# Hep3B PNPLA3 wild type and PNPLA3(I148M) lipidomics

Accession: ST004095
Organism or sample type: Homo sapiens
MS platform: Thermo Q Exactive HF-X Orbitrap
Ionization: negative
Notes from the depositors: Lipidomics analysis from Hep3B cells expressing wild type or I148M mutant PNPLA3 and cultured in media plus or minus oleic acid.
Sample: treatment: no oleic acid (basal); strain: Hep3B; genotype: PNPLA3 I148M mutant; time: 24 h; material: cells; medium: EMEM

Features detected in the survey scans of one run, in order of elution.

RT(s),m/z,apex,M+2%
732,763.6022,1.8e5,-
732,719.5861,6.8e4,-
732,864.4987,6.1e4,-
732,203.1411,4.1e4,-
732,819.3387,4.1e4,-
732,596.5270,4.0e4,-
733,930.6233,1.2e5,-
733,227.0922,5.4e4,-
733,965.4899,4.6e4,-
733,813.6393,4.2e4,-
733,215.1285,4.1e4,-
734,407.1689,6.4e4,-
734,822.5868,6.2e4,-
734,207.0883,5.4e4,-
735,299.9190,1.4e5,-
735,1038.4888,4.1e4,-
736,769.5717,1.2e5,-
736,970.5011,7.0e4,-
736,280.9830,6.1e4,-
736,264.9344,4.7e4,-
736,827.6397,4.1e4,-
736,1032.4734,3.7e4,-
737,226.9781,1.9e5,-
737,329.0326,1.0e5,-
737,271.0160,9.6e4,-
737,661.4824,4.6e4,-
737,304.9140,4.5e4,-
737,991.5692,3.6e4,-
738,910.5791,7.1e4,-
738,316.9479,3.5e4,-
739,800.5460,2.7e5,-
739,232.9862,3.8e4,-
739,826.6331,1.3e5,-
739,864.5738,1.1e5,-
739,300.0965,7.6e4,-
739,952.5514,6.1e4,-
739,990.5671,6.1e4,-
739,690.5079,3.9e4,-
740,799.5507,2.2e5,-
740,822.5270,5.1e4,-
740,269.2123,3.7e4,-
741,964.5511,8.0e4,-
741,359.0711,3.8e4,-
742,812.5816,2.7e5,-
742,248.9728,2.0e5,-
742,698.5134,1.6e5,-
742,795.6354,1.1e5,-
742,786.5669,8.2e4,-
742,898.5698,7.5e4,-
742,738.6807,4.6e4,-
742,798.5234,4.4e4,-
743,724.5296,1.3e5,-
743,313.2384,4.8e4,-
744,212.9788,2.6e5,-
744,958.5341,5.2e4,-
744,666.5099,4.7e4,-
745,713.5130,2.1e5,-
745,242.9433,1.7e5,-
745,762.5666,1.5e5,-
745,761.5177,1.4e5,-
745,981.5698,1.3e5,-
745,911.5750,1.0e5,-
745,1046.6195,9.1e4,-
745,809.5150,8.1e4,-
745,824.5833,5.3e4,-
745,233.9302,4.6e4,-
745,1098.7160,4.6e4,-
746,946.5805,2.5e5,-
746,562.5203,1.2e5,-
746,905.5584,7.7e4,-
746,1008.5460,4.8e4,-
746,215.0920,3.6e4,-
747,948.5927,2.3e5,-
747,914.5355,2.0e5,-
747,801.6146,1.4e5,-
748,908.5207,2.4e5,-
748,784.9317,2.2e5,-
748,772.2674,2.1e5,-
748,1509.1574,1.9e5,-
748,1612.1515,1.1e5,-
749,778.1667,2.8e5,-
749,1614.1654,2.2e5,-
749,1621.1244,1.3e5,-
750,1606.1244,2.0e5,-
750,1640.1802,2.0e5,-
750,1647.1421,1.9e5,-
750,244.9852,1.4e5,-
750,1638.1672,1.3e5,-
752,736.5299,2.3e5,-
752,868.6087,2.1e5,-
752,1535.1722,2.0e5,-
753,795.5541,3.2e5,-
753,918.5551,2.8e5,-
753,201.4000,2.5e5,-
753,807.5416,1.9e5,-
753,201.3946,2.4e5,-
754,1524.1013,2.7e5,-
754,1576.1329,2.6e5,-
755,796.5483,2.0e5,-
755,302.8295,1.8e5,-
